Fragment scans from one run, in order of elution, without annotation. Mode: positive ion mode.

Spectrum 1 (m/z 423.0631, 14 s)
367.111 32
366.109 120
365.106 1000
204.056 36
203.053 644
185.042 208

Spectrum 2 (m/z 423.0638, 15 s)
367.109 21
366.109 123
365.106 1000
204.056 34
203.053 615
185.042 230

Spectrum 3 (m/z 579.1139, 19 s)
387.050 44
386.047 330
366.110 87
365.105 651
238.000 74
236.998 1000
234.998 81
203.052 153
185.043 62
174.038 258
147.003 29
132.987 254
120.966 49
119.011 36

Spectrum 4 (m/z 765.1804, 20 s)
622.023 122
574.098 88
573.098 227
555.081 47
527.155 79
451.007 46
365.105 794
258.977 55
236.998 1000
203.048 56
185.042 83
148.097 49
144.100 48
132.988 75

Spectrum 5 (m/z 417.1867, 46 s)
381.166 54
363.154 79
345.144 63
315.134 85
192.104 42
177.112 36
176.105 235
175.122 152
162.091 38
149.116 95
148.111 1000
147.104 50
146.096 58
134.094 60

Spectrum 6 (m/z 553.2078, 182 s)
465.201 79
464.197 309
463.193 1000
419.206 72
404.169 49
377.170 86
376.161 534
334.138 57
331.143 86
296.093 50
289.121 164
288.134 102
205.098 173
148.076 57

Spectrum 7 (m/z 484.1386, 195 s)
449.102 66
381.113 114
307.133 54
208.060 97
193.069 109
192.065 1000
191.084 84
162.058 156
159.029 73
147.138 60
145.049 124
144.047 105
141.018 239
127.036 72

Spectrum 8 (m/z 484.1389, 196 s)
449.108 101
401.083 164
306.045 103
238.068 133
232.027 168
208.060 381
193.069 141
192.066 1000
162.056 156
148.075 103
144.049 115
130.050 177
104.982 138
97.030 103

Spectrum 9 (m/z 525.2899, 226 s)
525.289 1000
271.059 92
219.099 107
208.055 45
137.060 48
131.049 53
120.080 71
97.029 45

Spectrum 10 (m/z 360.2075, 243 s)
337.171 581
327.096 678
299.105 903
281.090 337
277.095 691
251.083 1000
240.113 350
233.070 719
225.064 330
207.054 564
196.084 318
189.045 452
163.031 363
161.065 365

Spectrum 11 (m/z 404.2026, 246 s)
404.203 1000
402.204 80
401.699 206
401.188 151
393.218 103
379.684 89
349.179 79
180.066 89

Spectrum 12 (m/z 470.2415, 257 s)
470.240 1000
468.239 59
467.736 149
467.234 188
445.219 48
391.200 45
178.060 48
167.069 43
99.044 42

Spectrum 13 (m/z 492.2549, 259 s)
492.255 1000
490.751 17
490.250 34
489.746 71
489.248 100
481.265 22
479.248 18
437.240 24
393.212 18
349.186 20
331.081 25
305.156 15
137.061 21
99.043 21

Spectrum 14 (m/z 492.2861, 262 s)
289.064 48
288.059 144
287.055 1000
155.072 42
137.059 52
133.086 88
89.061 94
87.043 67

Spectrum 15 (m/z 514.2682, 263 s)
514.266 271
511.257 33
271.060 1000
193.158 21
135.116 31

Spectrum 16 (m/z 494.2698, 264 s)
494.272 140
492.251 55
315.177 36
289.065 31
288.059 260
287.055 1000
153.018 25

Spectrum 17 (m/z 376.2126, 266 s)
376.213 1000
360.209 17
358.203 21
330.212 21
316.194 23
287.185 84
286.181 277
228.172 22
227.167 32
215.162 66
214.159 552
171.118 20
137.056 15
110.071 20

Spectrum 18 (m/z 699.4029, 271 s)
696.365 362
580.395 200
579.389 277
273.222 268
256.216 172
255.212 415
177.114 453
163.061 216
145.049 401
133.087 1000
131.072 168
127.038 258
89.061 413
87.044 158

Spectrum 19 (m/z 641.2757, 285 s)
641.275 1000
626.318 78
625.989 96
561.250 90
560.751 124
560.246 337
483.109 89
398.197 78
279.038 174
272.063 204
263.059 115
177.055 85
133.087 132
127.038 78

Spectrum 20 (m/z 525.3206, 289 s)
277.176 24
276.167 41
275.161 302
274.149 134
273.146 1000

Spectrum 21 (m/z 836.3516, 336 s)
565.229 38
313.126 28
312.117 138
295.114 185
294.110 1000
177.054 36

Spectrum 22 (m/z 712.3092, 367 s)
429.192 37
428.175 230
427.175 1000
309.131 35
308.126 63
217.082 32
216.076 179
203.072 21
137.057 28

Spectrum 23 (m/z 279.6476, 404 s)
184.073 117
147.043 37
138.063 78
137.059 1000
124.999 72
122.036 94
94.043 43

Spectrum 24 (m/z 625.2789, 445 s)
623.031 248
622.029 1000
558.016 41
541.010 21
540.006 129
477.989 52
475.994 42
455.986 30
415.970 22
413.977 23
393.970 32
257.152 32

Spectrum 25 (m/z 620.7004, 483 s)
558.016 352
541.010 115
540.005 1000
477.990 410
475.994 251
457.985 62
455.987 140
415.973 173
413.977 121
393.969 187
353.955 51
351.958 84
331.954 92
289.944 63

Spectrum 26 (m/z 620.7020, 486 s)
620.698 59
558.015 286
541.007 96
540.007 1000
478.989 57
477.988 353
475.995 216
457.984 51
455.988 173
415.973 129
413.979 130
393.972 180
351.959 89
331.953 111

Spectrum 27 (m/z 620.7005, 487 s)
620.700 77
558.016 362
541.011 102
540.006 1000
477.990 359
475.994 194
457.984 51
455.988 142
415.972 110
413.978 109
393.972 185
351.962 90
331.953 104
289.944 48

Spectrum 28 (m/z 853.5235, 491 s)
853.512 1000
852.010 39
851.521 62
851.003 102
850.508 156
310.284 149
309.279 617
177.107 47
133.086 154

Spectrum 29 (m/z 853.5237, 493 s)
853.515 1000
851.507 52
850.503 96
787.477 55
310.282 67
309.279 481
184.075 72
177.110 62
133.088 85

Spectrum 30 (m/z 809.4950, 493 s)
809.485 1000
806.985 123
806.484 82
365.105 94
310.280 148
309.278 727
265.255 52
133.086 136

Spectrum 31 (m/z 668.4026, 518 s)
668.405 1000
310.280 32
309.280 110

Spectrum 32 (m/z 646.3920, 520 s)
646.391 1000
644.017 31
587.531 32
310.277 30
309.278 160

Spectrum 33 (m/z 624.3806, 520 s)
624.377 77
622.029 1000
558.016 36
540.006 121
477.990 40
475.992 22
455.988 23
393.972 22

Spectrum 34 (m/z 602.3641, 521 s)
602.363 1000
365.104 14
310.289 18
309.277 97

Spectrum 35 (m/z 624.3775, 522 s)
622.029 1000
558.015 39
540.006 118
477.989 50
475.996 25
455.988 20
393.970 25

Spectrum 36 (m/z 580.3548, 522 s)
580.351 1000
310.283 22
309.279 117

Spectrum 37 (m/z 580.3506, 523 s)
580.350 1000
310.281 32
309.280 85

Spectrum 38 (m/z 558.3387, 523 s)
558.339 1000
310.280 25
309.279 88
133.090 14

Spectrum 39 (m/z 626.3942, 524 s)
626.394 232
624.874 35
624.376 56
624.034 280
623.033 1000
622.031 42
559.022 35
542.008 26
541.008 113
540.010 30
478.992 43
477.991 21
456.995 29
309.277 28

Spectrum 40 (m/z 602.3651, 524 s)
602.368 1000
365.108 257
310.287 377
309.281 851

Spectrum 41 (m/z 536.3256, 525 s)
536.325 1000
533.813 23
365.106 30
310.283 45
309.279 104

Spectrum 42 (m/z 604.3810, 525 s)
604.379 1000
602.865 100
602.366 205
309.281 58

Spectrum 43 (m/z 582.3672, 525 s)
582.366 1000
580.849 36
580.352 66
558.013 20
309.281 127

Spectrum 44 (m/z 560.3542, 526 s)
560.354 1000
558.837 25
558.339 25
557.347 13
310.282 18
309.279 96
89.061 18

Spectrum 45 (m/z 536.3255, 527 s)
310.282 176
309.277 1000
133.088 155

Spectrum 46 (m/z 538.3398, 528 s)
538.342 1000
536.323 59
365.105 23
310.284 32
309.278 84
282.275 20
133.083 18

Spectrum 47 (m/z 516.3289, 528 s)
516.328 1000
514.316 46
310.284 95
309.281 185

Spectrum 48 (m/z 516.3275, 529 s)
516.329 1000
514.814 64
514.316 52
309.280 146

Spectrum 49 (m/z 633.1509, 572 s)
633.151 1000
361.021 12
358.066 19
357.066 33
356.071 27
355.071 38
301.059 32
300.060 17
299.065 26
287.007 19
225.062 26
224.065 16
223.064 25
73.049 15

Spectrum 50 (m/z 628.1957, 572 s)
371.106 166
359.030 284
357.070 131
356.071 299
355.069 1000
300.061 134
299.062 474
286.009 100
285.011 312
281.052 114
267.001 100
225.044 237
223.064 526
167.055 112

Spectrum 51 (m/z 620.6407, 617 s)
558.017 337
541.006 116
540.007 1000
478.992 53
477.990 391
475.993 218
455.989 209
415.973 110
413.977 148
393.971 203
373.964 54
353.952 57
351.960 74
331.955 122

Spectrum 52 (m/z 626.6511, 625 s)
625.038 77
624.035 537
623.033 1000
559.021 67
542.018 66
541.005 158
540.014 61
477.992 42
456.999 51
394.971 39
365.109 46
342.772 40
331.959 37
190.903 98

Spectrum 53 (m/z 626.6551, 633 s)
625.035 113
624.033 536
623.034 1000
622.022 58
542.009 38
541.008 152
540.010 39
478.993 69
478.000 60
416.979 41
393.974 43
351.960 39
332.952 38
190.900 161

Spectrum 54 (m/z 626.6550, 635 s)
625.042 89
624.036 505
623.033 1000
622.029 39
559.015 75
542.012 131
541.009 226
540.003 36
478.986 83
456.993 71
393.966 42
332.955 55
284.810 38
190.901 152

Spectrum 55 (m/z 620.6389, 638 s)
558.017 369
541.006 122
540.007 1000
477.989 367
475.995 184
457.983 50
455.990 157
415.973 117
413.975 124
393.971 173
353.955 67
351.957 61
333.951 49
331.953 116

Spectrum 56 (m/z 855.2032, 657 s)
855.207 1000
373.096 43
371.100 37
360.035 37
359.026 37
358.072 31
357.069 117
356.073 95
355.068 90
300.062 40
299.065 64
285.011 54
223.064 32
190.903 50

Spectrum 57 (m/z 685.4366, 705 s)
685.435 1000
683.445 34

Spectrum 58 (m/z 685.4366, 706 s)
685.437 1000
670.770 7
216.922 6

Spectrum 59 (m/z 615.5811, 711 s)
615.581 1000
226.954 14

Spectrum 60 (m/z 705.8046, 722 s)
705.798 1000
690.117 57
226.952 142
158.962 47

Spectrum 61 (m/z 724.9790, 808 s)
724.980 42
713.954 61
711.956 115
704.965 59
703.960 337
702.960 138
701.962 1000
683.954 46
682.937 49
681.958 130
639.951 52
622.026 54
602.018 57
582.014 130

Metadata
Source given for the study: food metagenome
Instrument: maXis
Study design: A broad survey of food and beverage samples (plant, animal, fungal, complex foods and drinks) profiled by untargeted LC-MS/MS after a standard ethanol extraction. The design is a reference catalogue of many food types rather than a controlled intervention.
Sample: material: spice_mix_indian; method: C18 reverse phase UHPLC, ESI positive, Bruker maXis impact HD; setting: solid material, frozen; food category: food_source_plant; extract: ethanol-water (19:1)
Title: GFOP - Food - Beverage - Data set 1
